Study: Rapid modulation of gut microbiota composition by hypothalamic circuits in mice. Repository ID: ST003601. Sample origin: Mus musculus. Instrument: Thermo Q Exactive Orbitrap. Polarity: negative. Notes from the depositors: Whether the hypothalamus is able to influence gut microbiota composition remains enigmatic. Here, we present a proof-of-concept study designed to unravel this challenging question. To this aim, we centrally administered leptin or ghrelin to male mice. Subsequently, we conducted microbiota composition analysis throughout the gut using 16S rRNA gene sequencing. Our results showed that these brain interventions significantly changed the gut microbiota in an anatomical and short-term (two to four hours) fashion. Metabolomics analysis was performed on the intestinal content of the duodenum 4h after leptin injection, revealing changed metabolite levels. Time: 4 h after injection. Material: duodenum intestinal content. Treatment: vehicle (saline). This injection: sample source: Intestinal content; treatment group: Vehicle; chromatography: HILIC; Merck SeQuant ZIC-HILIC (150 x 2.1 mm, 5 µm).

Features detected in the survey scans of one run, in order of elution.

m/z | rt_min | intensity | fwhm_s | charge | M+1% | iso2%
191.0570 | 4.87 | 1.4e5 | 20 | - | - | -
268.0307 | 4.87 | 1.4e5 | 20 | - | - | -
702.3661 | 4.87 | 1.4e5 | 13 | - | - | -
167.0571 | 4.87 | 1.3e5 | 13 | - | - | -
308.1097 | 4.87 | 1.3e5 | 13 | - | - | -
155.8753 | 4.87 | 1.3e5 | 13 | - | - | -
294.0285 | 4.87 | 1.3e5 | 16 | - | - | -
332.1466 | 4.87 | 1.3e5 | 13 | - | - | -
233.0670 | 4.87 | 1.3e5 | 29 | - | - | -
507.2227 | 4.87 | 1.2e5 | 20 | - | - | -
674.3543 | 4.87 | 1.1e5 | 13 | - | - | -
243.0090 | 4.87 | 9.7e4 | 26 | - | - | -
243.9923 | 4.87 | 9.7e4 | 20 | - | - | -
417.1992 | 4.87 | 9.5e4 | 16 | - | - | -
190.0730 | 4.87 | 9.5e4 | 26 | - | - | -
198.0417 | 4.87 | 8.5e4 | 23 | - | - | -
149.0352 | 4.87 | 8.2e4 | 75 | - | - | -
250.0392 | 4.87 | 7.9e4 | 13 | - | - | -
170.9980 | 4.87 | 7.9e4 | 13 | - | - | -
311.1685 | 4.87 | 7.8e4 | 65 | - | - | -
291.0180 | 4.87 | 7.6e4 | 46 | - | - | -
153.0206 | 4.87 | 7.4e4 | 13 | - | - | -
403.1975 | 4.87 | 6.1e4 | 55 | - | - | -
189.0048 | 4.87 | 5.9e4 | 16 | - | - | -
230.0670 | 4.87 | 5.9e4 | 42 | - | - | -
271.0045 | 4.87 | 5.8e4 | 59 | - | - | -
527.2679 | 4.87 | 5.2e4 | 23 | - | - | -
232.0828 | 4.87 | 5.2e4 | 23 | - | - | -
154.0270 | 4.87 | 4.7e4 | 16 | - | - | -
247.0627 | 4.87 | 4.5e4 | 13 | - | - | -
225.0079 | 4.93 | 1.0e6 | 20 | 1 | 8 | -
404.1926 | 4.93 | 8.9e5 | 13 | 1 | 14 | -
421.1364 | 4.93 | 6.6e5 | 17 | - | - | -
134.8663 | 4.93 | 6.6e5 | 20 | - | - | -
297.0462 | 4.93 | 4.5e5 | 59 | - | - | -
211.0021 | 4.93 | 4.4e5 | 16 | - | - | -
556.3320 | 4.93 | 4.2e5 | 16 | 1 | 35 | -
66.0097 | 4.93 | 4.0e5 | 72 | - | - | -
142.9997 | 4.93 | 3.4e5 | 23 | - | - | -
231.9318 | 4.93 | 3.3e5 | 29 | - | - | -
241.0124 | 4.93 | 3.0e5 | 20 | - | - | -
237.0255 | 4.93 | 2.7e5 | 33 | - | - | -
211.0290 | 4.93 | 2.7e5 | 26 | - | - | -
245.9841 | 4.93 | 2.5e5 | 55 | - | - | -
191.0204 | 4.93 | 2.3e5 | 26 | - | - | -
177.0413 | 4.93 | 2.3e5 | 26 | - | - | -
249.0614 | 4.93 | 2.2e5 | 23 | - | - | -
706.3135 | 4.93 | 2.1e5 | 16 | 1 | 47 | -
411.1078 | 4.93 | 2.0e5 | 13 | - | - | -
199.0384 | 4.93 | 1.9e5 | 13 | - | - | -
296.9815 | 4.93 | 1.9e5 | 43 | - | - | -
530.2783 | 4.93 | 1.8e5 | 16 | - | - | -
122.9771 | 4.93 | 1.7e5 | 29 | - | - | -
738.5093 | 4.93 | 1.6e5 | 13 | 1 | 31 | -
212.9992 | 4.93 | 1.6e5 | 16 | - | - | -
72.9932 | 4.93 | 1.6e5 | 33 | - | - | -
277.0023 | 4.93 | 1.5e5 | 13 | - | - | -
440.1693 | 4.93 | 1.5e5 | 13 | - | - | -
153.0238 | 4.93 | 1.5e5 | 16 | - | - | -
375.1314 | 4.93 | 1.4e5 | 16 | - | - | -
196.9768 | 4.93 | 1.4e5 | 20 | - | - | -
80.9656 | 4.93 | 1.4e5 | 16 | - | - | -
208.9861 | 4.93 | 1.4e5 | 26 | - | - | -
510.2526 | 4.93 | 1.4e5 | 20 | - | - | -
236.0052 | 4.93 | 1.3e5 | 20 | - | - | -
192.0344 | 4.93 | 1.3e5 | 13 | - | - | -
359.1577 | 4.93 | 1.3e5 | 16 | - | - | -
96.9610 | 4.93 | 1.2e5 | 39 | - | - | -
265.1475 | 4.93 | 1.2e5 | 30 | - | - | -
126.9063 | 4.93 | 1.2e5 | 33 | - | - | -
204.0704 | 4.93 | 1.2e5 | 39 | - | - | -
760.4088 | 4.93 | 1.1e5 | 10 | - | - | -
139.0048 | 4.93 | 1.1e5 | 40 | - | - | -
162.8403 | 4.93 | 1.1e5 | 13 | - | - | -
118.9054 | 4.93 | 1.1e5 | 33 | - | - | -
100.0049 | 4.93 | 1.1e5 | 29 | - | - | -
246.9918 | 4.93 | 1.0e5 | 39 | - | - | -
213.0451 | 4.93 | 9.8e4 | 23 | - | - | -
329.0727 | 4.93 | 9.8e4 | 55 | - | - | -
501.2310 | 4.93 | 9.5e4 | 16 | - | - | -
238.0207 | 4.93 | 8.9e4 | 33 | - | - | -
325.1843 | 4.93 | 8.7e4 | 13 | - | - | -
193.0362 | 4.93 | 8.0e4 | 43 | - | - | -
179.0571 | 4.93 | 7.8e4 | 33 | - | - | -
274.9863 | 4.93 | 7.7e4 | 13 | - | - | -
392.1386 | 4.93 | 7.6e4 | 17 | - | - | -
417.1771 | 4.93 | 7.5e4 | 26 | - | - | -
335.1173 | 4.93 | 7.0e4 | 20 | - | - | -
88.9886 | 4.93 | 6.5e4 | 52 | - | - | -
197.0130 | 4.93 | 5.9e4 | 42 | - | - | -
162.0319 | 4.93 | 4.2e4 | 85 | - | - | -
230.9974 | 4.98 | 6.3e5 | 49 | - | - | -
159.0309 | 4.98 | 5.0e5 | 17 | - | - | -
85.0300 | 4.98 | 3.8e5 | 36 | - | - | -
291.0985 | 4.98 | 2.2e5 | 13 | - | - | -
126.9542 | 4.98 | 1.5e5 | 13 | - | - | -
140.0365 | 4.98 | 8.6e4 | 65 | - | - | -
226.0574 | 4.98 | 5.9e4 | 16 | - | - | -
158.0106 | 4.98 | 5.9e4 | 26 | - | - | -
330.1304 | 4.98 | 5.2e4 | 23 | - | - | -
